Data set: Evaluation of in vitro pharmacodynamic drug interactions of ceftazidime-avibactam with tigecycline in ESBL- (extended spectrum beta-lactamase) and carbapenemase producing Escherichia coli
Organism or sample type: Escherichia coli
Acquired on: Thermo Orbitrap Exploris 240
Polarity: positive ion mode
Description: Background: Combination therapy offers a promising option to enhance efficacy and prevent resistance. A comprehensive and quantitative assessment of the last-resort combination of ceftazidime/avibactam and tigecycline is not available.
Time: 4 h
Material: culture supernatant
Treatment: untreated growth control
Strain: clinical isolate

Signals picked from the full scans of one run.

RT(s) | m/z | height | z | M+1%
787 | 204.1340 | 5.3e5 | - | -
788 | 72.0806 | 3.2e6 | - | -
788 | 103.1227 | 3.1e6 | - | -
788 | 201.1106 | 8.7e5 | - | -
788 | 479.7236 | 5.4e5 | 2 | 52
789 | 311.1730 | 5.2e5 | - | -
790 | 114.1024 | 6.0e5 | - | -
790 | 372.2237 | 5.5e5 | - | -
791 | 86.1067 | 8.7e5 | - | -
792 | 70.0650 | 3.0e6 | - | -
792 | 147.1125 | 1.8e6 | - | -
792 | 86.0852 | 1.2e6 | - | -
792 | 303.1118 | 1.3e6 | - | -
792 | 87.0933 | 1.2e6 | - | -
792 | 129.1020 | 8.2e5 | - | -
793 | 69.0697 | 1.1e6 | - | -
793 | 104.1198 | 9.7e5 | - | -
794 | 512.2819 | 1.1e6 | 1 | 24
795 | 70.0650 | 3.6e6 | - | -
795 | 72.0806 | 3.0e6 | - | -
795 | 213.0980 | 9.9e5 | - | -
795 | 481.3160 | 7.2e5 | - | -
795 | 284.1713 | 7.0e5 | - | -
796 | 129.1020 | 5.5e6 | 1 | 10
796 | 346.2081 | 2.9e6 | 1 | 14
796 | 358.2080 | 1.8e6 | 1 | 18
796 | 272.1714 | 1.8e6 | 1 | 15
796 | 157.1082 | 8.2e5 | - | -
796 | 161.1283 | 6.5e5 | - | -
796 | 228.4162 | 6.1e5 | - | -
796 | 286.1506 | 5.8e5 | - | -
797 | 225.1265 | 5.2e6 | - | -
797 | 317.1927 | 7.9e5 | - | -
797 | 797.4136 | 5.2e5 | 1 | 44
798 | 373.2078 | 6.9e5 | - | -
798 | 625.3291 | 5.3e5 | - | -
799 | 371.2318 | 1.3e6 | 1 | 12
799 | 173.1282 | 5.7e5 | - | -
800 | 439.2181 | 4.2e6 | 1 | 24
800 | 136.1061 | 2.2e6 | - | -
800 | 542.2924 | 1.5e6 | 1 | 23
800 | 101.1072 | 7.4e5 | - | -
800 | 275.2074 | 5.3e5 | - | -
801 | 70.0649 | 2.6e6 | - | -
801 | 147.1087 | 2.5e6 | - | -
801 | 130.0827 | 7.1e5 | - | -
801 | 147.0889 | 6.8e5 | - | -
801 | 226.1298 | 5.6e5 | - | -
802 | 147.1148 | 5.4e6 | - | -
802 | 277.1389 | 2.7e6 | 1 | 11
802 | 147.1173 | 1.6e6 | - | -
802 | 147.1181 | 1.2e6 | - | -
802 | 147.1375 | 7.9e5 | - | -
802 | 459.2667 | 7.4e5 | - | -
802 | 467.2239 | 5.4e5 | - | -
803 | 396.2362 | 8.5e5 | 2 | 46
803 | 791.4648 | 5.5e5 | - | -
803 | 130.0897 | 5.2e5 | - | -
804 | 333.2128 | 5.7e6 | 1 | 15
804 | 375.2234 | 4.4e6 | 1 | 18
804 | 507.2772 | 2.8e6 | 1 | 16
804 | 494.3078 | 9.4e5 | 1 | 32
804 | 490.2500 | 3.5e6 | 1 | 23
804 | 557.3033 | 2.9e6 | 1 | 24
804 | 86.0857 | 5.7e5 | - | -
805 | 331.2084 | 1.4e6 | 1 | 15
806 | 218.1497 | 2.4e6 | 1 | 10
806 | 507.7788 | 1.3e6 | 2 | 36
806 | 695.3274 | 8.4e5 | 2 | 79
806 | 376.2186 | 6.2e5 | - | -
806 | 569.7769 | 5.8e5 | - | -
807 | 148.1160 | 3.2e6 | - | -
807 | 388.2187 | 6.4e5 | 1 | 27
808 | 247.6578 | 5.6e5 | - | -
809 | 258.1446 | 7.8e5 | - | -
809 | 245.0380 | 6.6e5 | - | -
809 | 143.1051 | 5.8e5 | - | -
810 | 150.0581 | 3.2e6 | - | -
810 | 249.0451 | 2.1e6 | - | -
810 | 662.3114 | 5.5e5 | 2 | 73
811 | 304.1613 | 1.7e6 | 1 | 12
811 | 278.6509 | 5.1e5 | 2 | 36
812 | 70.0650 | 3.4e6 | - | -
812 | 72.0806 | 2.8e6 | - | -
812 | 304.1742 | 6.8e5 | - | -
813 | 285.2030 | 3.2e6 | 1 | 12
813 | 143.1052 | 7.4e5 | - | -
815 | 213.0980 | 5.6e6 | 1 | 9
815 | 526.2431 | 7.1e5 | 2 | 53
816 | 276.1663 | 2.5e6 | 1 | 11
816 | 501.3754 | 1.5e6 | 1 | 25
816 | 690.3117 | 1.1e6 | 2 | 64
816 | 289.1868 | 8.4e5 | 1 | 14
816 | 251.1914 | 7.2e5 | 2 | 26
816 | 116.0724 | 6.0e5 | - | -
816 | 74.0599 | 5.1e5 | - | -
817 | 118.0861 | 4.3e6 | - | -
817 | 290.1456 | 6.4e5 | - | -
818 | 397.2555 | 2.7e6 | 1 | 21
818 | 427.7091 | 1.1e6 | 2 | 42
819 | 409.7525 | 7.7e5 | - | -
819 | 507.7513 | 5.6e5 | 2 | 36
820 | 84.0806 | 1.3e6 | - | -
820 | 354.1770 | 9.2e5 | 1 | 20
820 | 247.1532 | 8.1e5 | - | -
820 | 360.1987 | 7.7e5 | 1 | 15
820 | 243.1086 | 5.7e5 | - | -
821 | 276.1551 | 2.4e6 | 1 | 12
822 | 421.2117 | 7.0e5 | - | -
823 | 115.0865 | 5.6e6 | - | -
823 | 766.8694 | 5.7e5 | - | -
824 | 70.0650 | 5.6e6 | 1 | 5
824 | 490.2504 | 2.4e6 | 1 | 20
824 | 84.0806 | 1.1e6 | - | -
825 | 301.2231 | 3.5e6 | 1 | 15
825 | 117.0738 | 2.0e6 | 1 | 8
826 | 262.1395 | 3.3e6 | 1 | 10
826 | 122.0824 | 5.2e5 | - | -
827 | 481.3162 | 7.7e5 | 1 | 16
828 | 588.4071 | 4.1e6 | 1 | 28
828 | 240.1706 | 1.0e6 | 1 | 15
828 | 258.1943 | 9.4e5 | 1 | 8
828 | 129.1021 | 3.9e6 | - | -
828 | 294.7073 | 3.2e6 | 2 | 26
829 | 103.1228 | 5.3e6 | - | -
829 | 72.0806 | 3.0e6 | - | -
829 | 150.0581 | 2.8e6 | - | -
829 | 74.0599 | 5.5e5 | - | -
829 | 439.1950 | 5.2e5 | 2 | 51
830 | 84.0806 | 1.0e6 | - | -
830 | 266.1659 | 8.9e5 | 2 | 24
830 | 577.7747 | 8.6e5 | 2 | 57
830 | 243.1085 | 8.6e5 | - | -
830 | 526.2976 | 7.3e5 | 1 | 22
830 | 167.0894 | 5.7e5 | - | -
831 | 450.7119 | 6.4e5 | 2 | 36
831 | 374.2143 | 6.3e5 | 1 | 20
831 | 329.1690 | 5.3e5 | 2 | 25
832 | 277.1634 | 1.0e6 | - | -
833 | 425.2616 | 4.0e6 | 1 | 20
833 | 72.0806 | 3.2e6 | - | -
833 | 256.6448 | 7.8e5 | - | -
834 | 213.1345 | 1.2e6 | 2 | 20
834 | 132.0653 | 9.1e5 | - | -
834 | 425.2139 | 9.0e5 | 1 | 18
834 | 218.1441 | 6.9e5 | - | -
834 | 390.2092 | 6.0e5 | 1 | 24
835 | 200.1392 | 2.0e6 | 1 | 10
835 | 104.0705 | 1.9e6 | - | -
835 | 467.7056 | 7.6e5 | 2 | 50
835 | 240.1315 | 6.9e5 | - | -
836 | 219.1471 | 1.1e6 | - | -
837 | 690.3116 | 2.7e6 | 2 | 69
837 | 360.1986 | 1.5e6 | 1 | 15
837 | 87.0996 | 9.7e5 | - | -
837 | 436.1984 | 6.0e5 | 2 | 42
838 | 84.0806 | 1.2e6 | - | -
838 | 479.2224 | 6.6e5 | 2 | 49
840 | 218.1566 | 7.1e5 | - | -
842 | 201.1232 | 2.8e6 | 1 | 9
842 | 724.3722 | 6.3e5 | - | -
842 | 200.6187 | 5.3e5 | - | -
844 | 294.1478 | 4.4e6 | 1 | 11
844 | 577.2817 | 6.7e5 | - | -
845 | 166.0860 | 5.5e6 | - | -
845 | 72.0806 | 2.9e6 | - | -
845 | 104.0704 | 2.0e6 | - | -
845 | 88.0391 | 9.0e5 | - | -
845 | 131.1177 | 6.1e5 | - | -
845 | 482.2096 | 5.1e5 | 1 | 15
846 | 334.1604 | 8.3e5 | 1 | 11
847 | 230.1497 | 1.0e6 | 1 | 15
847 | 249.1576 | 8.2e5 | - | -
847 | 489.2410 | 6.2e5 | - | -
848 | 74.0599 | 6.3e5 | - | -
848 | 606.8193 | 5.4e5 | 2 | 63
849 | 186.0160 | 6.2e6 | 1 | 3
849 | 88.0391 | 2.3e6 | 1 | 4
849 | 503.3182 | 8.5e5 | 1 | 23
849 | 393.1984 | 7.3e5 | 2 | 27
849 | 405.1976 | 7.2e5 | 1 | 16
850 | 405.2088 | 9.2e5 | 1 | 18
850 | 512.2820 | 7.9e5 | 1 | 33
850 | 252.1628 | 7.4e5 | 2 | 25
850 | 371.0247 | 6.4e5 | - | -
851 | 192.0865 | 5.9e5 | - | -
851 | 559.7880 | 5.4e5 | 2 | 59
852 | 361.1827 | 4.5e6 | 1 | 14
852 | 156.0765 | 1.2e6 | - | -
853 | 275.1711 | 1.2e6 | 1 | 13
853 | 303.1772 | 9.5e5 | 1 | 13
853 | 465.2194 | 5.5e5 | 2 | 54
853 | 166.0860 | 5.1e6 | - | -
853 | 425.2140 | 4.0e6 | 1 | 17
854 | 70.0649 | 3.0e6 | - | -
854 | 532.2720 | 7.3e5 | 1 | 23
854 | 332.1925 | 5.2e5 | - | -
855 | 718.8645 | 2.2e6 | 2 | 72
855 | 222.6556 | 7.5e5 | 2 | 18
856 | 428.7351 | 5.5e5 | - | -
857 | 573.2984 | 2.0e6 | 1 | 25
857 | 333.1877 | 1.4e6 | 1 | 11
857 | 186.1235 | 6.6e5 | - | -
857 | 347.1923 | 6.2e5 | - | -
857 | 531.2516 | 5.2e5 | 1 | 20
858 | 163.1075 | 5.9e6 | 1 | 8
858 | 318.2132 | 1.1e6 | 1 | 15
858 | 145.0970 | 9.6e5 | - | -
858 | 275.2074 | 8.4e5 | - | -
858 | 128.0704 | 8.1e5 | - | -
858 | 719.8672 | 7.8e5 | 1 | 11
859 | 338.1819 | 3.7e6 | 1 | 19
859 | 261.1555 | 1.2e6 | 1 | 13
859 | 84.0806 | 6.8e5 | - | -
860 | 72.0806 | 2.8e6 | - | -
860 | 494.3080 | 1.1e6 | 1 | 24
860 | 377.2028 | 7.5e5 | 1 | 16
860 | 529.7405 | 6.7e5 | 2 | 50
861 | 276.1550 | 1.3e6 | - | -
862 | 570.7849 | 7.8e5 | 2 | 59
863 | 150.0582 | 2.6e6 | - | -
863 | 285.1653 | 2.0e6 | 1 | 14
863 | 669.6610 | 6.9e5 | - | -
864 | 297.0478 | 2.4e6 | 1 | 13
864 | 668.9926 | 1.2e6 | 3 | 91
865 | 310.1757 | 3.1e6 | 1 | 19
866 | 150.0581 | 3.2e6 | - | -
866 | 100.0755 | 8.5e5 | - | -
866 | 447.2303 | 1.4e6 | 1 | 18
866 | 652.8195 | 1.1e6 | 2 | 67
866 | 510.7459 | 5.8e5 | 2 | 65
867 | 190.6181 | 2.5e6 | 2 | 26
867 | 699.8509 | 8.7e5 | 2 | 71
868 | 397.2688 | 9.8e5 | - | -
869 | 391.1933 | 2.1e6 | 1 | 13
869 | 319.1720 | 8.6e5 | 1 | 18
869 | 269.1605 | 6.2e5 | - | -
870 | 199.1313 | 5.7e6 | 2 | 21
870 | 360.1985 | 2.8e6 | 1 | 14
870 | 322.7077 | 1.3e6 | - | -
870 | 419.2370 | 7.8e5 | 1 | 22
870 | 793.5023 | 6.4e5 | 1 | 46
871 | 190.6180 | 2.9e6 | - | -
871 | 590.8060 | 9.5e5 | 2 | 60
872 | 118.0860 | 4.0e6 | - | -
872 | 397.2415 | 1.1e6 | - | -
872 | 84.0806 | 6.5e5 | - | -
872 | 700.4085 | 5.4e5 | - | -
873 | 89.1071 | 4.6e6 | 1 | 5
873 | 276.1470 | 8.1e5 | - | -
874 | 208.6524 | 4.9e6 | 2 | 17
874 | 259.1285 | 8.6e5 | - | -
875 | 551.3025 | 2.8e6 | 1 | 27
875 | 305.1582 | 1.6e6 | - | -
875 | 277.1522 | 1.2e6 | - | -
875 | 84.0806 | 7.8e5 | - | -
875 | 251.1662 | 7.5e5 | - | -
875 | 607.3145 | 7.3e5 | 1 | 25
876 | 298.1368 | 6.6e5 | - | -
876 | 361.1825 | 5.8e5 | - | -
877 | 266.1658 | 1.4e6 | 2 | 25
877 | 613.3289 | 6.4e5 | - | -
878 | 222.6554 | 8.7e5 | 2 | 20
879 | 218.1497 | 4.6e6 | 1 | 10
879 | 216.1340 | 1.3e6 | 1 | 9
879 | 639.8118 | 8.4e5 | 2 | 66
880 | 276.1659 | 2.3e6 | 1 | 13
880 | 235.1416 | 8.9e5 | - | -
880 | 256.1265 | 6.4e5 | - | -
880 | 84.0806 | 6.4e5 | - | -
881 | 363.1870 | 7.6e5 | 1 | 17
881 | 257.0531 | 5.2e5 | - | -
882 | 225.1443 | 5.7e5 | 1 | 9
883 | 291.1659 | 1.1e6 | 1 | 16
883 | 494.2457 | 7.3e5 | 2 | 44
883 | 333.1765 | 5.6e5 | 1 | 16
884 | 828.4012 | 9.9e5 | 2 | 79
884 | 471.3284 | 6.4e5 | 1 | 22
885 | 166.0860 | 5.3e6 | - | -
885 | 531.3241 | 1.1e6 | - | -
885 | 503.3181 | 9.2e5 | 1 | 27
885 | 402.2092 | 6.3e5 | 1 | 19
886 | 275.1711 | 3.2e6 | 1 | 12
886 | 303.1771 | 2.4e6 | 1 | 11
886 | 252.1628 | 5.7e5 | 2 | 30
887 | 388.2915 | 1.3e6 | 1 | 22
887 | 287.0635 | 5.2e5 | - | -
889 | 248.1602 | 3.8e6 | 1 | 11
889 | 316.6895 | 2.7e6 | 2 | 30
889 | 632.3716 | 8.3e5 | 1 | 32
890 | 118.0861 | 4.0e6 | - | -
890 | 719.8539 | 2.1e6 | 2 | 75
890 | 480.2388 | 1.1e6 | 3 | 74
890 | 573.2883 | 8.8e5 | 1 | 26
890 | 287.1479 | 7.0e5 | 2 | 38
891 | 262.1395 | 4.5e6 | 1 | 11
891 | 72.0806 | 4.5e6 | - | -
891 | 290.1455 | 3.1e6 | 1 | 10
891 | 433.2037 | 8.8e5 | 1 | 16
891 | 574.6144 | 5.5e5 | 3 | 69
891 | 74.0599 | 5.5e5 | - | -
892 | 150.0581 | 2.9e6 | - | -
892 | 416.2976 | 1.9e6 | 1 | 21
892 | 294.6764 | 6.4e5 | 2 | 25
893 | 262.1507 | 4.0e6 | 1 | 11
893 | 374.2758 | 1.7e6 | 1 | 20
893 | 208.6524 | 1.4e6 | 2 | 17
893 | 84.0806 | 8.4e5 | - | -
894 | 217.1180 | 1.1e6 | 1 | 12
894 | 119.1177 | 9.1e5 | - | -
894 | 129.1020 | 8.7e5 | - | -
894 | 377.1662 | 8.7e5 | 1 | 14
894 | 431.2356 | 7.1e5 | 1 | 20
894 | 235.1417 | 6.5e5 | - | -
894 | 405.1975 | 6.3e5 | 1 | 22
896 | 445.3128 | 7.8e5 | 1 | 23
896 | 513.2717 | 6.5e5 | 2 | 55
899 | 261.1554 | 6.0e5 | 1 | 11
899 | 390.2091 | 5.9e5 | 1 | 19
900 | 361.1827 | 2.6e6 | 1 | 13
902 | 436.7324 | 9.6e5 | 2 | 40
902 | 199.1313 | 5.9e5 | - | -
902 | 166.0860 | 4.9e6 | - | -
902 | 70.0650 | 3.1e6 | - | -
903 | 90.0548 | 2.4e6 | - | -
903 | 333.1765 | 6.3e5 | 1 | 14
903 | 84.0806 | 5.6e5 | - | -
906 | 304.1611 | 5.4e6 | 1 | 12
906 | 281.1511 | 7.1e5 | 1 | 10
906 | 315.6999 | 6.9e5 | 2 | 37
907 | 187.1075 | 1.8e6 | 1 | 9
908 | 84.0806 | 6.7e5 | - | -
909 | 174.1347 | 3.6e6 | 1 | 5
910 | 72.0806 | 3.6e6 | - | -
910 | 363.1870 | 7.1e5 | 1 | 16
911 | 90.0548 | 2.2e6 | - | -
911 | 325.1601 | 9.7e5 | 1 | 17
911 | 391.1819 | 8.7e5 | 1 | 14
911 | 555.2878 | 7.8e5 | 2 | 55
912 | 118.0860 | 3.8e6 | - | -
912 | 120.0653 | 1.4e6 | - | -
913 | 290.1455 | 5.9e5 | - | -
915 | 90.0547 | 2.2e6 | - | -
915 | 194.6493 | 1.7e6 | 2 | 18
915 | 732.3514 | 9.9e5 | 2 | 74
915 | 488.5705 | 8.7e5 | 3 | 70
916 | 147.1126 | 2.7e6 | - | -
917 | 84.0806 | 6.5e5 | - | -
918 | 146.1285 | 2.5e6 | 1 | 7
918 | 473.3440 | 1.7e6 | 1 | 24
922 | 262.1506 | 1.0e6 | 1 | 10
922 | 494.2457 | 9.0e5 | 2 | 45
923 | 517.3338 | 2.5e6 | 1 | 23
923 | 489.3389 | 9.4e5 | 1 | 21
923 | 499.7537 | 8.2e5 | 2 | 37
925 | 72.0806 | 3.3e6 | - | -
925 | 383.2398 | 1.9e6 | 1 | 19
926 | 222.6555 | 5.7e5 | 2 | 21
926 | 528.7746 | 5.4e5 | 2 | 51
926 | 234.1446 | 3.8e6 | 1 | 9
926 | 90.0548 | 2.4e6 | - | -
926 | 436.7143 | 9.9e5 | 2 | 43
927 | 703.3522 | 8.1e5 | - | -
928 | 166.0860 | 4.7e6 | - | -
928 | 104.0704 | 1.7e6 | - | -
928 | 555.2636 | 8.0e5 | 3 | 86
929 | 832.3910 | 5.5e5 | 2 | 93
930 | 703.0179 | 7.3e5 | 1 | 34
931 | 462.2561 | 2.2e6 | 2 | 50
931 | 558.2749 | 5.4e5 | 2 | 60
932 | 703.6864 | 6.2e5 | - | -
933 | 215.6477 | 1.7e6 | 2 | 20
933 | 273.0480 | 1.0e6 | 1 | 10
934 | 381.2242 | 1.2e6 | 1 | 21
934 | 208.6525 | 8.6e5 | 2 | 21
935 | 416.2976 | 1.3e6 | 1 | 19
936 | 147.1126 | 2.4e6 | - | -
936 | 103.1228 | 1.9e6 | - | -
937 | 547.2905 | 8.9e5 | 2 | 62
938 | 557.2853 | 6.7e5 | 2 | 52
938 | 293.1354 | 6.0e5 | 1 | 15
939 | 72.0806 | 3.0e6 | - | -
940 | 166.0860 | 4.9e6 | - | -
940 | 70.0650 | 3.3e6 | - | -
940 | 103.1228 | 1.7e6 | - | -
940 | 527.2810 | 5.6e5 | 3 | 70
941 | 582.2986 | 4.8e6 | 2 | 59
941 | 618.8067 | 7.9e5 | 2 | 70
941 | 250.1218 | 6.0e5 | - | -
942 | 150.0582 | 2.5e6 | - | -
942 | 704.8487 | 6.2e5 | 2 | 73
943 | 388.2747 | 6.2e5 | - | -
944 | 186.1361 | 4.2e6 | 2 | 19
944 | 410.2735 | 6.0e5 | 1 | 20
945 | 166.0860 | 4.7e6 | - | -
947 | 72.0806 | 3.0e6 | - | -
947 | 402.2819 | 2.7e6 | 1 | 19
947 | 201.6446 | 1.5e6 | 2 | 18
948 | 458.7274 | 5.1e5 | 2 | 54
951 | 409.2302 | 5.3e5 | 1 | 16
